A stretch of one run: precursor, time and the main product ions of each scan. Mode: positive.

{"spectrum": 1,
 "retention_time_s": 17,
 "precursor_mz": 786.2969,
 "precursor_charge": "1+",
 "mass_to_charge": [87.0355,106.0837,224.9868,252.0452,310.0602,370.0939,383.0769,398.0895,455.1134,541.1628,569.1530,620.7413,741.1146,741.2407],
 "intensity": [5,6,5,6,7,13,6,14,8,9,12,6,8,100]}

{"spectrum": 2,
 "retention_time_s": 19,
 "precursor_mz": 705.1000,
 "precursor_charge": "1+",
 "mass_to_charge": [313.7093,313.7393,356.9698,357.9763,359.9563,373.9721,374.9810,375.9872,387.9509,388.9586,389.9637,391.9830,392.9922,401.9678,411.9876,412.9928,415.9302,415.9831,418.0006,419.9777,427.9820,430.0027,441.9976,457.9923,460.0114,469.9932,500.0043,518.0154],
 "intensity": [4,4,4,7,5,24,45,9,35,4,5,100,12,12,4,3,5,79,4,3,26,12,22,15,3,6,8,75]}

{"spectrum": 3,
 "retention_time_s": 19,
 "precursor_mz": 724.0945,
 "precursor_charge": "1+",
 "mass_to_charge": [92.9693,297.1175,357.9772,373.9724,374.9808,375.9875,387.9527,389.9670,391.9829,392.9904,401.9678,415.9835,426.6717,427.9825,429.9975,440.0233,441.9998,457.9964,469.9934,500.0045,502.0220,518.0159,519.0211,557.0177,600.1752],
 "intensity": [3,4,5,23,35,10,32,4,100,16,10,64,3,19,10,5,18,10,4,9,15,85,9,5,3]}

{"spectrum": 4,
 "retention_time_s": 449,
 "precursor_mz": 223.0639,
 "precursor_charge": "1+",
 "mass_to_charge": [80.9489,98.9757,99.9796,112.9667,116.9861,134.9966,136.0000,140.9622,141.0057,149.0237,158.9723,209.0125,223.0643],
 "intensity": [9,32,8,14,33,19,8,10,10,15,10,12,100]}

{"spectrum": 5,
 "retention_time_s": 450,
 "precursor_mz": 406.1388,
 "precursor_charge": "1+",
 "mass_to_charge": [149.0452,167.0557,223.0640,225.0433,227.0225,229.0015,281.0514,283.0309,285.0102,297.0828,299.0621,312.8978,355.0690],
 "intensity": [29,31,100,70,17,3,12,4,4,11,58,2,5]}

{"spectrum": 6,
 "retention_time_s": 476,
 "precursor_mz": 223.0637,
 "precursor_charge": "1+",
 "mass_to_charge": [98.9759,99.9795,116.9863,134.9968,136.0002,140.0027,140.9623,141.0059,158.0129,207.0320,223.0644],
 "intensity": [44,14,50,37,23,21,26,15,19,13,100]}

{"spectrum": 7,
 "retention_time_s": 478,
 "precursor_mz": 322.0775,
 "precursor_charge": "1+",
 "mass_to_charge": [281.0514,283.0310,299.0621,312.8453,312.8805,312.9151],
 "intensity": [16,12,100,2,2,3]}

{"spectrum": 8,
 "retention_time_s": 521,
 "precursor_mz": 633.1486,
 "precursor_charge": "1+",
 "mass_to_charge": [91.0583,226.0638,286.0110,287.0095,288.0094,301.0598,302.0637,312.9456,312.9760,357.0685,358.0701,359.0674,360.0690,374.1016,633.1506],
 "intensity": [19,6,10,14,10,7,6,8,9,18,23,15,7,9,100]}

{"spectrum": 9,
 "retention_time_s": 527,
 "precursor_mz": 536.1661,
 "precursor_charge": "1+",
 "mass_to_charge": [91.0580,149.0453,167.0557,221.0847,223.0633,225.0432,239.0955,281.0516,283.0310,299.0622,312.8895,312.9266,344.9771,359.0280,415.0376,503.1070],
 "intensity": [9,24,22,4,5,5,7,18,6,100,2,2,15,6,13,4]}

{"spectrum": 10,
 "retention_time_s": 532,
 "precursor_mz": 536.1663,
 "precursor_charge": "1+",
 "mass_to_charge": [91.0580,149.0451,167.0557,221.0847,223.0640,225.0432,239.0952,281.0513,283.0307,299.0620,344.9768,359.0287,415.0372,503.1083],
 "intensity": [10,21,23,4,5,5,8,19,6,100,15,8,12,5]}

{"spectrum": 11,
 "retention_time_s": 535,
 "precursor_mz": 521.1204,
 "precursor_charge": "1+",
 "mass_to_charge": [77.0939,78.8765,80.9487,88.9787,91.0580,120.0389,149.0451,167.0556,223.0640,225.0433,227.0232,239.0947,281.0516,283.0296,299.0621,300.0624,301.0599,313.0751,313.1078,344.9769,348.9066,415.0382,418.9989],
 "intensity": [2,2,3,6,11,2,12,16,66,53,16,3,15,5,100,6,13,5,5,6,3,3,4]}

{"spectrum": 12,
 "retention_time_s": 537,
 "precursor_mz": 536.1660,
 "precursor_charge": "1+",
 "mass_to_charge": [91.0580,149.0451,167.0556,221.0846,223.0640,225.0432,239.0951,281.0513,283.0308,299.0620,344.9768,359.0290,415.0370,503.1083],
 "intensity": [10,21,24,4,5,5,7,18,6,100,14,8,12,5]}

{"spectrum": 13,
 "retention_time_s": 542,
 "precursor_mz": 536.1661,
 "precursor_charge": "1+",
 "mass_to_charge": [91.0581,149.0451,167.0557,221.0846,223.0630,225.0438,239.0951,281.0515,283.0303,299.0621,344.9769,359.0292,415.0378,503.1091],
 "intensity": [8,22,23,4,4,5,7,19,6,100,13,9,12,6]}

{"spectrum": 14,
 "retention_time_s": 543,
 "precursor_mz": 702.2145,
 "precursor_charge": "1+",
 "mass_to_charge": [91.0580,114.0738,149.0453,167.0557,223.0641,225.0433,227.0224,239.0958,266.9999,268.9789,281.0513,283.0317,285.0100,297.0835,299.0620,303.0204,313.0820,324.9873,341.0185,342.9982,344.9769,355.0704,359.0291,371.1015,373.0819,429.0897,445.1221],
 "intensity": [68,4,17,23,44,33,8,4,3,17,14,6,59,11,69,7,3,5,7,5,2,100,64,34,9,33,5]}

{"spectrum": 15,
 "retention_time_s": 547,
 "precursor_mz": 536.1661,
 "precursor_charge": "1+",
 "mass_to_charge": [91.0581,149.0453,167.0557,221.0853,223.0642,225.0434,239.0952,281.0515,283.0294,299.0621,313.1106,313.1469,344.9765,359.0299,415.0370,503.1079],
 "intensity": [10,17,22,5,4,4,7,17,6,100,3,2,14,8,14,4]}

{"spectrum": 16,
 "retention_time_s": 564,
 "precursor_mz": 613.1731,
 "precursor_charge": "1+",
 "mass_to_charge": [91.0581,92.0573,149.0455,167.0558,223.0638,224.0635,225.0434,226.0434,227.0224,239.0946,240.0972,241.0923,281.0509,282.0518,284.0310,285.0090,286.0093,287.0078,297.0823,298.0830,299.0620,300.0627,313.2201,355.0703,356.0710,357.0690,358.0702,421.9943],
 "intensity": [31,6,5,7,34,19,29,18,9,10,7,6,14,10,8,25,16,8,10,12,100,89,8,42,66,23,21,5]}

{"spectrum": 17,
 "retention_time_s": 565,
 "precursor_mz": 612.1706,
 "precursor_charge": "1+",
 "mass_to_charge": [91.0580,149.0451,167.0555,221.0847,223.0639,225.0432,227.0224,239.0954,241.0930,268.9783,281.0513,283.0288,285.0098,286.0104,287.0070,297.0829,299.0620,300.0619,301.0608,303.0205,355.0703,356.0710,357.0686,371.1029,373.0801,420.9923],
 "intensity": [24,4,4,4,34,31,7,6,3,6,16,5,23,3,5,13,100,3,4,3,59,6,15,4,5,2]}

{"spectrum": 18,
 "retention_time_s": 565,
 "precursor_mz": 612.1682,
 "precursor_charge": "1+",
 "mass_to_charge": [91.0580,149.0455,167.0557,221.0847,223.0639,225.0433,227.0226,239.0953,241.0932,268.9782,281.0515,283.0287,285.0097,286.0105,287.0092,297.0829,299.0621,300.0628,301.0608,303.0200,355.0704,356.0704,357.0687,371.1017,373.0815,420.9949],
 "intensity": [19,3,5,3,40,31,8,6,2,4,18,6,21,2,4,15,100,2,4,2,64,6,15,4,4,2]}

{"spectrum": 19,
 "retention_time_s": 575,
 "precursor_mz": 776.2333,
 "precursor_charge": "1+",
 "mass_to_charge": [91.0581,114.0739,149.0450,167.0557,221.0845,223.0642,225.0434,227.0224,239.0950,268.9787,281.0517,283.0314,285.0101,297.0833,299.0621,303.0205,324.9868,341.0188,342.9969,344.9783,355.0705,359.0290,371.1016,373.0803,415.0385,429.0891,445.1198,503.1086],
 "intensity": [57,5,18,23,5,34,25,6,6,17,16,5,66,9,93,7,4,7,5,5,100,58,29,6,5,27,6,3]}

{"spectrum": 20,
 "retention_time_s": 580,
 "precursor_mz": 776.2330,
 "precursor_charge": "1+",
 "mass_to_charge": [91.0581,149.0451,167.0559,223.0638,225.0430,227.0228,239.0950,268.9781,281.0516,283.0300,285.0101,297.0819,299.0624,303.0210,313.2474,313.2874,313.3167,324.9869,341.0191,344.9767,355.0703,359.0284,371.1018,373.0802,415.0384,429.0909,445.1190,503.1079],
 "intensity": [48,19,21,32,25,5,6,17,15,5,52,6,75,6,12,8,7,4,8,4,100,53,20,7,5,26,6,4]}

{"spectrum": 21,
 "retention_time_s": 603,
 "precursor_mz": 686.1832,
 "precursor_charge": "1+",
 "mass_to_charge": [80.1045,91.0581,167.0554,223.0644,225.0436,227.0224,268.9784,281.0514,283.0306,285.0102,297.0817,299.0623,299.0963,303.0194,313.1857,313.2248,313.2570,342.9984,355.0296,355.0707,359.0298,371.1011,373.0814,375.4507,426.8415,429.0885,501.9561],
 "intensity": [3,34,5,55,44,7,13,13,10,40,10,100,6,4,4,8,5,4,6,91,13,17,8,3,3,15,3]}

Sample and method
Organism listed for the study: Psychotria insularum
Instrument: Q Exactive
Preparation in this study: Samples incubated with metal mix (500 uM or 1 mM iron) and analysed by LC-MS/MS on a Q Exactive.
Run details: treatment: metal mix with iron, 1 mM; material: purified nicotiflorin; dose: 1 mM
Dataset: 10142020 Fe binding compounds
Keywords: psychotria insularum, leaf extract, iron-binding, flavonol glycosides
MassIVE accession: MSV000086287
